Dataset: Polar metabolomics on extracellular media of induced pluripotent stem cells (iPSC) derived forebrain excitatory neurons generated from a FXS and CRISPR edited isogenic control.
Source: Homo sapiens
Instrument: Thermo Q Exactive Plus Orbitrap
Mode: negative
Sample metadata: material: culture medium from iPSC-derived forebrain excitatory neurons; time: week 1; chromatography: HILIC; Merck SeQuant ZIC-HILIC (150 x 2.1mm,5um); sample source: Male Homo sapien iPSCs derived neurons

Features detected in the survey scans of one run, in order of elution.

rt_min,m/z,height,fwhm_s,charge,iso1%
7.61,192.051,3.9e4,10,-,-
7.61,306.120,3.9e4,13,-,-
7.61,234.930,3.8e4,12,-,-
7.61,254.939,3.5e4,10,-,-
7.61,328.925,3.3e4,10,-,-
7.61,340.104,3.0e4,13,-,-
7.61,260.787,3.5e4,12,-,-
7.63,158.081,1.9e5,23,-,-
7.63,363.023,1.4e5,10,1,12
7.63,136.862,1.1e5,26,-,-
7.63,206.071,8.5e4,12,-,-
7.63,270.798,8.1e4,14,-,-
7.63,218.104,8.0e4,26,-,-
7.63,126.902,7.2e4,19,-,-
7.63,192.066,6.1e4,58,-,-
7.63,262.784,5.9e4,10,-,-
7.63,362.027,5.9e4,11,-,-
7.63,156.066,5.3e4,14,-,-
7.63,346.879,4.3e4,12,-,-
7.63,374.027,4.0e4,7,-,-
7.63,88.003,3.5e4,9,-,-
7.63,267.035,3.4e4,12,-,-
7.63,326.760,2.9e4,14,-,-
7.63,376.024,2.9e4,4,-,-
7.63,338.050,9.3e4,6,1,21
7.65,129.018,1.7e5,14,-,-
7.65,116.034,1.7e5,17,-,-
7.65,117.018,1.2e5,16,-,-
7.65,316.081,9.1e4,6,-,-
7.65,177.859,6.5e4,19,-,-
7.65,198.808,6.2e4,17,-,-
7.65,98.060,5.0e4,16,-,-
7.65,215.068,4.7e4,13,-,-
7.65,384.078,4.5e4,8,-,-
7.65,149.035,4.4e4,23,-,-
7.65,307.984,3.8e4,14,-,-
7.65,144.019,3.7e4,9,-,-
7.65,136.014,3.6e4,9,-,-
7.66,236.114,2.5e5,12,1,10
7.68,162.838,2.2e5,25,-,-
7.68,196.062,1.5e5,36,-,-
7.68,172.829,1.4e5,27,-,-
7.68,156.056,1.3e5,23,-,-
7.68,191.057,1.3e5,23,-,-
7.68,132.019,1.1e5,20,-,-
7.68,218.067,9.8e4,19,-,-
7.68,151.062,9.7e4,22,-,-
7.68,239.105,9.6e4,25,-,-
7.68,96.055,9.2e4,22,-,-
7.68,143.035,8.5e4,6,-,-
7.68,197.083,7.5e4,14,-,-
7.68,185.046,6.5e4,17,-,-
7.68,211.973,6.2e4,6,-,-
7.68,117.045,6.1e4,17,-,-
7.68,127.050,6.0e4,20,-,-
7.68,180.077,6.0e4,13,-,-
7.68,246.099,5.9e4,12,-,-
7.68,212.057,5.7e4,7,-,-
7.68,84.044,5.2e4,16,-,-
7.68,108.032,5.0e4,22,-,-
7.68,187.081,4.9e4,10,-,-
7.68,227.069,4.6e4,12,-,-
7.68,119.043,4.3e4,12,-,-
7.68,227.093,3.8e4,7,-,-
7.68,259.095,3.8e4,13,-,-
7.68,256.084,3.8e4,7,-,-
7.68,225.054,3.5e4,6,-,-
7.68,268.096,3.4e4,17,-,-
7.68,131.060,3.3e4,6,-,-
7.68,265.085,3.2e4,7,-,-
7.68,296.127,3.2e4,22,-,-
7.68,235.083,3.2e4,4,-,-
7.68,256.095,3.0e4,4,-,-
7.68,223.108,2.8e4,7,-,-
7.68,248.079,2.8e4,10,-,-
7.70,170.832,2.5e5,29,-,-
7.70,199.804,1.9e5,26,-,-
7.70,168.835,1.5e5,29,-,-
7.70,396.021,7.8e4,9,-,-
7.70,74.992,6.2e4,9,-,-
7.70,135.894,6.1e4,29,-,-
7.70,206.103,5.1e4,9,-,-
7.70,201.801,5.0e4,10,-,-
7.70,280.088,3.8e4,10,-,-
7.70,227.951,3.6e4,7,-,-
7.70,319.007,3.5e4,10,-,-
7.70,286.070,3.3e4,6,-,-
7.73,136.891,1.5e5,30,-,-
7.73,398.018,5.5e4,8,-,-
7.73,370.140,3.3e4,7,-,-
7.73,453.981,3.0e4,9,-,-
7.73,455.977,3.0e4,9,-,-
7.73,371.137,9.9e4,7,1,13
7.73,583.198,4.2e4,9,1,19
7.75,162.078,1.4e5,23,-,-
7.75,158.071,1.0e5,26,-,-
7.75,164.082,9.9e4,30,-,-
7.75,137.046,9.8e4,22,-,-
7.75,102.018,7.9e4,22,-,-
7.75,172.035,7.7e4,14,-,-
7.75,368.125,7.6e4,11,-,-
7.75,98.035,7.4e4,9,-,-
7.75,176.082,7.0e4,27,-,-
7.75,345.080,6.8e4,12,-,-
7.75,167.057,6.2e4,95,-,-
7.75,219.088,6.2e4,16,-,-
7.75,132.039,5.7e4,17,-,-
7.75,203.057,5.6e4,12,-,-
7.75,187.073,5.4e4,12,-,-
7.75,131.043,4.8e4,9,-,-
7.75,207.088,4.4e4,6,-,-
7.75,240.100,4.1e4,20,-,-
7.75,195.067,4.0e4,10,-,-
7.75,141.066,3.8e4,6,-,-
7.75,112.050,3.6e4,12,-,-
7.75,170.072,3.4e4,7,-,-
7.75,103.039,3.4e4,7,-,-
7.75,135.038,3.2e4,7,-,-
7.75,226.084,3.2e4,14,-,-
7.75,224.057,2.8e4,4,-,-
7.75,225.054,2.8e4,4,-,-
7.76,295.056,4.0e4,9,-,-
7.77,246.922,1.2e5,10,-,-
7.77,248.919,7.7e4,9,-,-
7.77,82.960,3.6e4,7,-,-
7.77,90.026,3.5e4,6,-,-
7.78,311.033,3.5e4,9,-,-
7.80,293.010,7.2e4,7,-,-
7.80,308.116,5.6e4,13,-,-
7.80,119.946,4.2e4,10,-,-
7.82,72.008,2.3e5,6,-,-
7.82,178.006,1.7e5,10,-,-
7.82,117.020,1.2e5,13,-,-
7.82,253.915,4.5e4,6,-,-
7.82,210.945,4.0e4,7,-,-
7.82,96.044,2.9e4,7,-,-
7.83,421.144,1.1e5,8,1,18
7.83,317.050,5.7e4,7,1,10
7.85,74.992,6.8e4,17,-,-
7.85,330.004,6.0e4,10,-,-
7.85,265.148,4.4e4,29,-,-
7.85,170.081,4.1e4,36,-,-
7.85,329.006,3.4e4,10,-,-
7.87,118.045,1.4e5,6,-,-
7.87,193.065,7.8e4,10,-,-
7.87,297.153,4.2e4,27,-,-
7.87,191.981,3.9e4,9,-,-
7.87,144.044,3.7e4,7,-,-
7.87,263.105,3.3e4,13,-,-
7.87,90.932,3.2e4,6,-,-
7.87,241.120,3.1e4,4,-,-
7.88,541.174,4.2e4,11,1,15
7.89,71.012,2.4e5,9,-,-
7.89,378.137,1.4e5,11,-,-
7.89,519.178,6.4e4,13,-,-
7.89,414.082,4.4e4,11,1,16
7.89,122.054,3.8e4,19,-,-
7.89,557.138,3.0e4,13,1,20
7.90,245.095,5.2e4,7,-,-
7.90,295.024,4.4e4,11,-,-
7.92,400.131,2.1e5,10,1,14
7.92,295.096,1.9e5,10,-,-
7.92,119.047,1.7e5,14,-,-
7.92,293.029,1.4e5,7,-,-
7.92,174.008,8.5e4,13,-,-
7.92,135.970,6.7e4,113,-,-
7.92,117.020,6.6e4,9,-,-
7.92,187.097,4.7e4,16,-,-
7.92,275.065,3.9e4,10,-,-
7.92,129.037,3.6e4,9,-,-
7.92,131.043,3.1e4,6,-,-
7.92,468.129,3.0e4,4,-,-
7.92,394.115,1.3e5,10,-,-
7.92,412.087,1.2e5,10,-,-
7.92,535.156,6.6e4,10,1,17
7.92,261.067,3.1e4,11,-,-
7.94,207.080,2.1e5,13,-,-
7.94,281.073,1.7e5,14,-,-
7.94,305.104,1.4e5,11,-,-
7.94,158.043,1.3e5,19,-,-
7.94,460.168,9.9e4,11,1,15
7.94,329.139,9.8e4,11,-,-
7.94,275.056,9.7e4,15,1,8
7.94,158.030,7.5e4,14,-,-
7.94,553.129,5.7e4,10,-,-
7.94,413.085,5.7e4,7,-,-
7.94,172.070,5.1e4,9,-,-
7.94,436.138,3.6e4,10,1,21
7.94,379.139,3.2e4,13,-,-
7.94,105.018,3.1e4,7,-,-
7.94,302.128,3.0e4,10,-,-
7.94,380.134,3.0e4,10,-,-
7.95,340.071,4.6e4,14,-,-
7.95,416.096,4.2e4,16,-,-
7.97,122.063,1.4e5,14,-,-
7.97,118.091,1.3e5,11,-,-
7.97,118.037,8.8e4,9,-,-
7.97,292.017,7.5e4,14,-,-
7.97,422.114,6.6e4,13,-,-
7.97,267.066,6.0e4,20,-,-
7.97,180.066,5.1e4,35,-,-
7.97,146.965,5.0e4,16,-,-
7.97,296.099,4.6e4,10,-,-
7.97,123.901,4.5e4,43,-,-
7.97,221.104,3.7e4,7,-,-
7.97,307.095,3.5e4,16,-,-
7.97,190.061,3.3e4,6,-,-
7.97,400.119,2.9e4,14,-,-
7.99,103.998,8.2e4,49,-,-
7.99,162.055,3.9e4,32,-,-
7.99,303.055,3.5e4,16,-,-
7.99,104.024,3.4e4,10,-,-
7.99,79.029,3.3e4,12,-,-
7.99,215.068,3.0e4,9,-,-
7.99,181.051,3.0e4,10,-,-
8.00,262.093,3.3e4,23,-,-
8.01,271.091,1.8e5,10,1,13
8.01,226.073,9.0e4,16,-,-
8.01,130.929,4.1e4,13,-,-
8.01,78.966,3.2e4,9,-,-
8.01,244.120,3.2e4,4,-,-
8.01,297.038,3.0e4,7,-,-
8.01,94.971,2.9e4,6,-,-
8.01,308.127,2.9e4,4,-,-
8.04,200.053,1.8e5,19,-,-
8.04,212.053,1.3e5,19,-,-
8.04,291.092,4.1e4,10,-,-
8.04,90.932,3.2e4,20,-,-
8.04,281.061,3.0e4,19,-,-
8.04,317.085,4.8e4,8,-,-
8.06,329.040,7.2e4,11,-,-
8.07,307.103,8.2e4,18,1,11
8.09,176.056,2.3e5,24,-,-
8.09,156.065,1.1e5,32,-,-
8.09,154.054,1.0e5,17,-,-
8.09,185.046,6.3e4,16,-,-
8.09,92.046,6.1e4,16,-,-
8.09,177.041,5.6e4,16,-,-
8.09,211.097,5.1e4,62,-,-
8.09,227.104,4.8e4,5,-,-
8.09,167.107,4.5e4,46,-,-
8.09,122.071,4.2e4,17,-,-
8.09,227.068,3.9e4,6,-,-
8.09,166.017,3.0e4,20,-,-
8.09,236.094,2.9e4,6,-,-
8.11,169.097,2.4e5,26,-,-
8.11,89.042,1.3e5,13,-,-
8.11,316.115,1.2e5,23,-,-
8.11,135.029,8.5e4,30,-,-
8.11,349.162,6.8e4,17,-,-
8.11,132.029,5.9e4,14,-,-
8.11,144.044,3.7e4,19,-,-
8.11,98.966,3.6e4,9,-,-
8.13,176.043,2.4e5,16,-,-
8.13,242.052,2.1e5,26,-,-
8.13,127.050,2.1e5,6,-,-
8.13,160.081,1.7e5,30,-,-
8.13,155.058,1.6e5,26,-,-
8.13,154.067,7.9e4,12,-,-
8.13,141.017,4.1e4,16,-,-
8.16,143.034,2.2e5,26,-,-
8.16,119.034,1.7e5,26,-,-
8.16,547.169,1.3e5,13,1,24
8.16,187.072,1.1e5,13,-,-
8.16,359.120,6.5e4,12,-,-
8.16,139.006,6.0e4,27,-,-
8.16,220.101,3.8e4,23,-,-
8.16,546.173,3.3e4,17,-,-
8.16,365.150,2.8e4,17,-,-
8.16,401.076,3.5e4,19,-,-
8.18,195.050,1.9e5,32,-,-
8.18,125.023,1.4e5,24,-,-
8.18,283.030,9.9e4,22,-,-
8.18,95.013,7.6e4,26,-,-
8.18,83.012,6.5e4,32,-,-
8.18,114.027,6.2e4,19,-,-
8.18,196.072,5.9e4,24,-,-
8.18,417.188,5.8e4,23,1,31
8.18,180.033,5.1e4,24,-,-
8.18,399.046,4.6e4,52,-,-
8.18,258.047,4.0e4,9,-,-
8.18,332.118,3.8e4,14,-,-
8.18,227.065,3.4e4,9,-,-
8.18,282.034,3.2e4,16,-,-
8.18,153.016,2.9e4,13,-,-
8.18,141.018,2.8e4,9,-,-
8.18,151.075,2.8e4,12,-,-
8.19,286.102,6.6e4,10,1,13
8.21,346.056,6.2e4,13,1,9
8.21,344.095,4.2e4,21,-,-
8.21,133.991,2.9e4,13,-,-
8.23,110.071,2.3e5,52,-,-
8.23,99.007,8.8e4,22,-,-
8.23,239.064,5.9e4,13,-,-
8.23,361.008,5.2e4,17,1,11
8.23,356.150,5.1e4,14,-,-
8.23,111.008,4.8e4,9,-,-
8.23,329.078,4.1e4,15,-,-
8.23,154.051,3.8e4,9,-,-
8.23,105.018,3.4e4,17,-,-
8.23,249.047,3.0e4,9,-,-
8.23,78.966,2.8e4,19,-,-
8.25,165.018,2.2e5,19,-,-
8.25,157.013,9.8e4,14,-,-
8.25,97.028,5.5e4,24,-,-
8.25,130.929,4.9e4,58,-,-
8.25,79.956,4.2e4,10,-,-
8.25,153.999,3.7e4,16,-,-
8.28,72.992,1.5e5,16,-,-
8.28,326.129,1.4e5,10,-,-
8.28,146.058,1.2e5,14,-,-
8.28,335.095,1.0e5,13,-,-
8.28,101.071,8.5e4,16,-,-
8.28,84.044,7.1e4,20,-,-
8.28,115.002,6.5e4,25,-,-
8.28,301.059,4.7e4,14,-,-
8.28,153.028,4.3e4,22,-,-
8.28,490.166,3.5e4,13,1,18
8.28,152.071,3.2e4,14,-,-
8.28,381.085,2.0e5,9,1,13
8.28,380.088,4.9e4,10,-,-
8.28,475.147,3.1e4,12,1,30
8.30,137.035,2.3e5,62,-,-
8.30,103.002,2.0e5,16,-,-
8.30,230.039,1.9e5,14,1,3
8.30,163.024,1.2e5,13,-,-
8.30,211.073,1.1e5,12,-,-
8.30,94.003,9.8e4,6,-,-
8.30,169.051,8.3e4,9,-,-
8.30,203.093,8.1e4,14,-,-
8.30,205.072,7.2e4,7,-,-
8.30,481.165,7.2e4,9,1,16
8.30,148.062,7.1e4,9,-,-
8.30,110.043,6.4e4,10,-,-
8.30,143.070,6.4e4,39,-,-
8.30,132.019,6.1e4,38,-,-
8.30,135.066,6.1e4,9,-,-
8.30,170.046,5.7e4,9,-,-
8.30,126.002,4.9e4,9,-,-
8.30,182.056,3.5e4,7,-,-
8.30,468.170,3.5e4,13,1,29
8.30,117.055,3.2e4,46,-,-
8.30,100.003,3.1e4,19,-,-
8.31,370.087,5.6e4,13,1,13
8.33,292.059,9.2e4,10,1,6
8.33,218.068,5.7e4,12,-,-
8.33,278.013,5.2e4,12,-,-
8.33,168.077,5.0e4,35,-,-
8.33,459.170,5.0e4,10,-,-
8.33,356.051,4.9e4,16,-,-
8.33,133.013,4.8e4,16,-,-
8.33,158.054,4.5e4,6,-,-
8.33,98.035,4.5e4,7,-,-
8.33,319.027,4.4e4,14,-,-
8.33,137.046,4.2e4,7,-,-
8.33,219.088,4.2e4,6,-,-
8.33,104.024,4.1e4,9,-,-
8.33,126.018,4.1e4,29,-,-
8.33,79.029,3.8e4,6,-,-
8.33,94.040,3.8e4,7,-,-
8.33,240.100,3.0e4,4,-,-
8.33,361.087,1.1e5,11,1,11
8.35,201.019,7.1e4,19,-,-
8.35,154.054,6.8e4,4,-,-
8.35,180.077,4.6e4,62,-,-
8.35,212.057,4.3e4,12,-,-
8.35,189.041,3.8e4,7,-,-
8.35,136.039,3.5e4,12,-,-
8.35,227.107,2.8e4,10,-,-
8.37,133.040,2.2e5,10,-,-
8.37,89.013,1.1e5,10,-,-
8.37,155.035,1.0e5,14,-,-
8.37,200.057,8.4e4,16,-,-
8.37,158.035,8.4e4,41,-,-
8.37,185.046,7.2e4,36,-,-
8.37,176.082,7.0e4,14,-,-
8.37,203.057,6.8e4,7,-,-
8.37,229.988,6.7e4,39,-,-
8.37,217.072,6.5e4,12,-,-
8.37,197.083,4.5e4,9,-,-
8.37,231.100,4.4e4,4,-,-
8.37,227.093,4.3e4,4,-,-
8.37,231.088,4.2e4,4,-,-
8.37,268.095,3.6e4,9,-,-
8.37,271.095,3.5e4,4,-,-
8.37,224.057,3.4e4,4,-,-
8.37,229.072,3.4e4,4,-,-
8.37,221.067,3.4e4,4,-,-
8.37,273.111,3.2e4,4,-,-
8.37,256.095,3.2e4,4,-,-
8.37,238.084,2.9e4,4,-,-
8.37,200.173,2.8e4,10,-,-
8.37,243.088,2.8e4,4,-,-
8.38,222.098,8.9e4,12,-,-
8.40,466.124,8.4e4,12,1,20
8.40,434.140,7.7e4,10,1,14
8.40,154.055,6.6e4,7,-,-
8.40,299.097,1.8e5,13,1,11
8.42,113.034,2.3e5,22,-,-
8.42,365.052,1.5e5,46,-,-
